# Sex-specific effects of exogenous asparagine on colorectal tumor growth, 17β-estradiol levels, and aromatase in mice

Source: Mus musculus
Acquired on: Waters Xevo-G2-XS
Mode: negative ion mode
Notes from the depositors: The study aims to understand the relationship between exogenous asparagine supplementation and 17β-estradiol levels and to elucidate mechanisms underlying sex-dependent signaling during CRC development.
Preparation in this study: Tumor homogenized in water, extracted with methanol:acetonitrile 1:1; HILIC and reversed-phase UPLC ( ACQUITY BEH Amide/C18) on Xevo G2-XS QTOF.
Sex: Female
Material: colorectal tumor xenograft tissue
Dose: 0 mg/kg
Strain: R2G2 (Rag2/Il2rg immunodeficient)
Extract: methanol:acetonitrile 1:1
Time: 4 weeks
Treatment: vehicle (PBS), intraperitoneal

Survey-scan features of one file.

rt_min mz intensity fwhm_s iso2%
0.53 671.521 1.0e4 4 -
0.53 669.504 9.2e3 4 -
0.53 655.419 8.9e3 2 -
0.53 609.471 8.7e3 3 -
0.53 193.085 8.6e3 3 -
0.53 253.156 8.4e3 2 -
0.53 516.475 8.2e3 4 -
0.53 673.535 7.9e3 4 -
0.53 659.517 7.2e3 4 -
0.53 627.514 7.0e3 3 -
0.53 623.515 6.6e3 4 -
0.53 190.956 6.4e3 3 -
0.53 683.523 5.4e3 3 -
0.53 297.045 4.3e3 2 -
0.53 699.522 4.2e3 3 -
0.53 443.037 3.8e3 2 -
0.53 518.490 3.3e3 4 -
0.53 633.471 2.6e3 3 -
0.53 1058.747 2.6e3 4 -
0.53 1083.762 2.5e3 4 -
0.53 975.746 2.1e3 3 -
0.53 631.494 2.0e3 3 -
0.53 152.982 2.0e3 4 -
0.53 1055.740 2.0e3 4 -
0.53 785.454 1.8e3 2 -
0.53 630.616 1.5e3 3 -
0.53 310.273 1.5e3 2 -
0.53 401.140 9.0e3 3 -
0.53 219.019 8.5e3 3 -
0.53 927.766 6.4e3 3 -
0.53 403.356 6.0e3 2 -
0.53 285.217 4.6e3 2 -
0.53 441.356 3.9e3 1 -
0.53 899.728 3.8e3 2 -
0.53 256.234 3.6e3 3 -
0.53 550.482 3.6e3 4 -
0.53 939.760 3.5e3 2 -
0.53 349.345 3.2e3 1 -
0.53 941.770 3.1e3 2 -
0.53 949.734 3.0e3 2 -
0.53 607.488 2.6e3 2 -
0.53 263.163 2.6e3 3 -
0.53 131.033 2.5e3 2 -
0.53 698.535 2.4e3 3 -
0.53 227.200 2.2e3 3 -
0.53 963.747 2.0e3 2 -
0.53 977.768 1.9e3 2 -
0.53 1031.726 1.8e3 4 -
0.53 264.161 1.7e3 3 -
0.53 208.097 1.7e3 2 -
0.53 973.739 1.6e3 4 -
0.54 469.385 1.0e4 3 -
0.54 336.324 8.9e3 1 -
0.54 925.747 6.2e3 3 90
0.54 901.743 5.2e3 2 -
0.54 718.629 4.7e3 3 -
0.54 275.165 4.7e3 5 -
0.54 1033.743 3.8e3 5 -
0.54 923.721 2.9e3 2 -
0.54 736.643 2.6e3 2 -
0.54 369.188 2.2e3 4 -
0.54 592.985 1.8e3 2 -
0.54 1032.730 1.8e3 4 -
0.54 674.643 1.8e3 3 -
0.54 278.070 1.6e3 3 -
0.54 620.594 8.5e3 3 -
0.54 240.058 6.8e3 1 -
0.54 720.646 5.7e3 3 -
0.54 590.549 4.9e3 3 -
0.54 566.548 4.8e3 3 -
0.54 669.617 4.4e3 3 -
0.54 722.660 3.3e3 5 -
0.54 622.607 3.3e3 3 -
0.54 194.080 2.8e3 2 -
0.54 336.215 2.3e3 2 -
0.54 390.371 2.1e3 3 -
0.54 1060.767 1.5e3 4 -
0.55 309.153 1.0e4 5 -
0.55 626.532 7.4e3 3 -
0.55 192.107 7.3e3 3 -
0.55 225.149 7.1e3 3 -
0.55 420.249 6.5e3 3 -
0.55 564.533 6.5e3 3 -
0.55 272.093 6.2e3 3 -
0.55 158.059 5.9e3 3 -
0.55 358.237 5.4e3 2 -
0.55 748.640 5.2e3 1 -
0.55 624.549 5.2e3 3 -
0.55 562.518 4.8e3 2 -
0.55 592.563 4.1e3 3 -
0.55 570.503 4.0e3 3 -
0.55 506.490 3.3e3 2 -
0.55 331.262 2.9e3 3 -
0.55 181.158 2.5e3 3 -
0.55 248.042 2.2e3 2 -
0.55 529.281 2.2e3 1 -
0.55 251.163 2.0e3 2 -
0.55 1061.772 1.8e3 8 -
0.55 862.690 1.4e3 2 -
0.55 148.052 1.1e3 1 -
0.55 327.163 9.9e3 3 -
0.55 582.944 7.5e3 1 -
0.55 461.288 7.2e3 2 -
0.55 449.287 7.2e3 2 -
0.55 451.304 5.8e3 2 -
0.55 207.136 5.7e3 4 -
0.55 510.486 4.9e3 2 -
0.55 427.305 4.9e3 2 -
0.55 246.146 3.4e3 2 -
0.55 209.152 3.2e3 3 -
0.55 1034.750 3.1e3 5 -
0.55 163.038 3.0e3 3 -
0.55 307.262 2.9e3 3 -
0.55 488.482 2.8e3 2 -
0.55 463.303 2.5e3 2 -
0.55 235.169 2.5e3 2 -
0.55 429.319 2.5e3 2 -
0.55 813.593 1.8e3 2 -
0.56 437.289 9.2e3 2 -
0.56 552.461 9.0e3 2 -
0.56 134.006 8.1e3 2 -
0.56 703.488 7.1e3 2 -
0.56 574.486 6.0e3 4 19
0.56 375.272 5.2e3 2 -
0.56 285.221 4.6e3 3 -
0.56 196.024 4.1e3 3 -
0.56 318.009 3.9e3 2 -
0.56 197.116 3.7e3 2 -
0.56 1120.016 3.2e3 2 -
0.56 504.477 2.2e3 5 -
0.56 1007.734 2.2e3 4 -
0.56 439.302 2.2e3 2 -
0.56 441.320 2.1e3 2 -
0.56 89.023 1.6e3 4 -
0.56 651.648 1.3e3 3 -
0.56 253.215 6.4e3 3 -
0.56 373.257 4.7e3 2 -
0.56 389.288 4.5e3 2 -
0.56 154.062 4.1e3 4 -
0.56 179.069 3.2e3 2 -
0.56 1008.736 3.1e3 5 -
0.56 318.904 3.0e3 3 -
0.56 637.025 2.3e3 3 -
0.56 315.141 2.3e3 2 -
0.56 316.905 2.3e3 2 -
0.56 526.443 1.7e3 1 -
0.56 505.388 1.7e3 2 -
0.56 320.900 1.4e3 2 -
0.57 325.309 8.9e3 2 -
0.57 1009.742 5.0e3 6 -
0.57 152.033 4.2e3 2 -
0.57 387.277 3.8e3 2 -
0.57 202.052 3.2e3 3 -
0.57 381.336 1.7e3 3 -
0.57 411.274 1.6e3 1 -
0.57 1062.776 1.6e3 7 -
0.57 351.288 1.5e3 1 -
0.57 765.598 1.3e3 3 -
0.57 313.271 9.6e2 1 -
0.57 317.209 7.0e3 2 -
0.57 1037.773 4.1e3 7 -
0.57 876.513 3.9e3 2 -
0.57 1036.764 3.6e3 6 -
0.57 387.271 3.4e3 3 -
0.57 434.293 2.1e3 2 -
0.57 983.727 1.9e3 6 -
0.57 609.973 1.5e3 2 -
0.57 509.979 1.4e3 2 -
0.57 1050.751 1.2e3 2 -
0.57 418.129 1.1e3 1 -
0.58 627.528 9.1e3 4 -
0.58 653.542 8.5e3 3 -
0.58 573.481 8.3e3 4 -
0.58 655.557 6.6e3 3 -
0.58 165.039 6.5e3 2 -
0.58 625.516 5.1e3 4 -
0.58 149.007 4.4e3 7 -
0.58 502.390 3.9e3 3 -
0.58 599.749 3.9e3 2 -
0.58 657.576 3.6e3 3 -
0.58 880.543 2.5e3 3 -
0.58 151.038 2.4e3 2 -
0.58 735.619 2.2e3 3 -
0.58 648.483 1.9e3 3 -
0.58 559.976 1.8e3 2 -
0.58 95.950 1.7e3 3 -
0.58 1052.766 1.5e3 4 -
0.58 466.060 1.3e3 2 -
0.58 1018.738 1.3e3 2 -
0.58 967.737 1.2e3 2 -
0.59 685.605 5.6e3 3 -
0.59 984.737 5.6e3 4 -
0.59 629.541 5.5e3 4 -
0.59 852.515 5.3e3 2 -
0.59 471.232 3.7e3 3 -
0.59 323.258 3.6e3 2 -
0.59 878.526 3.3e3 3 -
0.59 738.642 1.5e3 3 -
0.59 982.718 1.5e3 3 -
0.59 970.766 1.2e3 3 -
0.59 994.751 1.2e3 3 -
0.59 407.347 1.1e3 2 -
0.59 1010.751 6.6e3 5 -
0.59 942.736 4.3e3 3 -
0.59 1038.777 3.8e3 5 -
0.59 500.376 3.7e3 3 -
0.59 449.300 3.0e3 2 -
0.59 730.504 2.6e3 2 -
0.59 729.635 1.8e3 3 -
0.59 940.717 1.8e3 3 -
0.59 321.241 1.8e3 2 -
0.59 498.359 1.6e3 2 -
0.59 728.490 1.4e3 2 -
0.59 146.964 1.3e3 2 -
0.59 485.278 1.2e3 1 -
0.59 959.726 1.1e3 2 -
0.59 740.654 9.6e2 1 -
0.60 509.322 8.5e3 2 -
0.60 986.753 6.9e3 4 -
0.60 944.754 5.3e3 4 59
0.60 552.497 4.0e3 3 -
0.60 727.614 3.9e3 3 -
0.60 918.732 3.6e3 3 -
0.60 144.044 3.5e3 4 -
0.60 896.539 3.1e3 2 -
0.60 269.069 3.1e3 2 -
0.60 916.720 2.3e3 3 -
0.60 722.533 2.2e3 2 -
0.60 108.019 1.8e3 2 -
0.60 968.750 1.5e3 2 -
0.60 998.684 1.4e3 2 -
0.60 219.025 1.4e3 2 -
0.60 94.995 1.3e3 1 -
0.60 701.599 1.2e3 1 -
0.60 615.491 6.9e3 3 -
0.60 1012.764 6.6e3 6 -
0.60 498.243 5.8e3 2 -
0.60 613.478 3.7e3 3 -
0.60 617.506 3.5e3 3 -
0.60 946.771 3.1e3 3 43
0.60 470.327 2.8e3 2 -
0.60 725.601 2.3e3 3 -
0.60 830.530 2.3e3 4 -
0.60 155.142 2.0e3 1 -
0.60 832.731 1.9e3 2 -
0.60 1064.786 1.5e3 3 -
0.60 856.551 1.3e3 2 -
0.61 448.170 8.6e3 2 -
0.61 431.176 7.8e3 2 -
0.61 687.510 5.9e3 2 -
0.61 960.734 4.9e3 4 -
0.61 135.043 4.5e3 3 -
0.61 421.403 4.3e3 3 -
0.61 1029.767 2.7e3 5 -
0.61 797.617 2.5e3 1 -
0.61 1026.742 2.5e3 4 -
0.61 1000.733 2.3e3 3 -
0.61 731.499 2.2e3 2 -
0.61 183.136 1.7e3 1 -
0.61 971.767 1.0e3 3 -
0.61 171.137 7.1e3 2 -
0.61 870.522 5.2e3 2 -
0.61 988.766 4.9e3 6 -
0.61 1002.747 4.7e3 3 -
0.61 806.719 3.5e3 1 -
0.61 1030.778 3.0e3 5 -
0.61 423.418 2.8e3 2 -
0.61 739.651 2.3e3 4 -
0.61 932.894 2.1e3 5 -
0.62 419.298 8.7e3 2 -
0.62 1004.761 7.7e3 3 -
0.62 249.149 7.4e3 2 -
0.62 433.229 7.3e3 5 -
0.62 361.307 5.4e3 2 -
0.62 902.850 5.4e3 2 -
0.62 721.632 5.4e3 2 -
0.62 904.864 5.0e3 2 -
0.62 962.749 4.7e3 4 -
0.62 773.508 4.6e3 2 -
0.62 381.370 4.3e3 2 -
0.62 719.616 3.9e3 1 -
0.62 1014.972 3.2e3 2 -
0.62 1012.957 2.7e3 1 -
0.62 246.924 2.6e3 2 -
0.62 900.833 2.2e3 5 -
0.62 733.510 2.0e3 2 -
0.62 1016.989 1.7e3 1 -
0.62 442.296 1.3e3 2 -
0.62 1004.770 8.1e3 3 74
0.62 353.341 7.7e3 2 -
0.62 312.982 6.3e3 3 -
0.62 775.524 5.9e3 2 -
0.62 874.819 4.8e3 2 -
0.62 115.074 3.9e3 2 -
0.62 976.732 3.8e3 3 -
0.62 876.833 3.7e3 2 -
0.62 735.530 3.3e3 2 -
0.62 986.941 3.0e3 1 -
0.62 984.926 3.0e3 1 -
0.62 1040.798 2.1e3 7 -
0.62 227.200 2.1e3 3 -
0.63 199.132 7.7e3 2 -
0.63 978.748 6.8e3 3 -
0.63 663.543 5.4e3 2 -
0.63 846.784 5.0e3 1 -
0.63 964.767 4.6e3 5 -
0.63 414.266 4.5e3 2 -
0.63 980.895 4.3e3 2 -
0.63 665.559 4.2e3 2 -
0.63 936.739 4.0e3 3 -
0.63 956.895 3.7e3 2 -
0.63 165.053 3.7e3 2 -
0.63 781.567 3.6e3 2 -
0.63 697.612 3.3e3 1 -
0.63 497.294 2.7e3 2 -
0.63 982.917 2.5e3 2 -
0.63 937.733 2.3e3 3 -
0.63 1018.712 2.3e3 2 -
0.63 1017.799 1.4e3 2 -
0.63 755.551 9.9e3 2 -
0.63 180.032 6.9e3 3 -
0.63 613.516 6.1e3 1 -
0.63 980.762 6.1e3 4 31
0.63 661.530 5.9e3 3 -
0.63 721.476 4.9e3 2 -
0.63 938.750 3.9e3 5 -
0.63 669.581 3.6e3 2 -
0.63 779.555 3.5e3 3 -
0.63 665.350 3.2e3 4 -
0.63 612.505 2.6e3 2 -
0.63 274.110 2.5e3 2 -
0.63 896.800 2.2e3 3 -
0.64 838.724 7.6e3 3 -
0.64 777.536 6.1e3 3 -
0.64 265.147 6.0e3 3 -
0.64 455.279 5.0e3 2 -
0.64 204.979 3.6e3 4 -
0.64 922.823 3.4e3 2 -
0.64 575.353 3.3e3 1 -
0.64 481.037 3.0e3 2 -
0.64 925.838 2.7e3 3 -
0.64 894.785 2.3e3 2 -
0.64 953.740 2.2e3 3 -
0.64 205.194 8.5e3 3 -
0.64 948.836 6.6e3 3 -
0.64 174.021 4.7e3 3 -
0.64 156.994 4.5e3 3 -
0.64 681.504 4.3e3 3 -
0.64 379.318 2.7e3 2 -
0.64 836.708 2.4e3 2 -
0.64 898.818 1.5e3 3 -
0.65 229.195 1.0e4 2 -
0.65 974.850 9.4e3 2 -
0.65 191.179 8.7e3 2 -
0.65 777.545 6.8e3 3 -
0.65 713.504 5.9e3 2 -
0.65 678.458 4.2e3 2 -
0.65 862.729 3.7e3 2 -
0.65 565.515 3.6e3 4 -
0.65 679.462 3.5e3 2 -
0.65 972.834 2.5e3 2 -
0.65 729.403 2.3e3 3 -
0.65 669.432 2.1e3 2 -
0.65 453.262 2.3e3 4 -
0.65 175.024 1.6e3 3 -
0.66 818.757 7.6e3 3 -
0.66 816.740 7.4e3 3 -
0.66 926.849 5.3e3 4 -
0.66 560.472 4.9e3 3 -
0.66 820.768 3.4e3 3 -
0.66 370.274 2.7e3 2 -
0.66 353.304 2.7e3 2 -
0.66 639.550 2.3e3 3 -
0.66 605.453 8.8e3 3 -
0.66 645.444 8.6e3 3 -
0.66 635.521 7.7e3 3 -
0.66 368.260 5.6e3 2 -
0.66 930.881 4.6e3 4 -
0.66 348.219 2.7e3 2 -
0.66 814.725 2.1e3 3 -
0.66 648.618 1.9e3 3 -
0.66 489.306 1.8e3 1 -
0.66 721.592 1.7e3 2 -
0.66 385.149 1.5e3 3 -
0.66 830.505 1.3e3 1 -
0.67 928.864 6.3e3 3 -
0.67 258.238 6.1e3 2 -
0.67 490.355 4.1e3 2 -
0.67 251.059 3.7e3 1 -
0.67 611.515 3.7e3 3 -
0.67 351.287 2.9e3 3 -
0.67 457.234 2.7e3 1 -
0.67 401.162 2.4e3 2 -
0.67 275.199 2.0e3 2 -
0.67 481.234 1.8e3 1 -
0.67 697.600 1.8e3 2 -
0.67 487.278 1.5e3 2 -
0.67 693.563 6.3e3 2 -
0.67 669.566 5.7e3 2 -
0.67 463.282 5.5e3 3 -
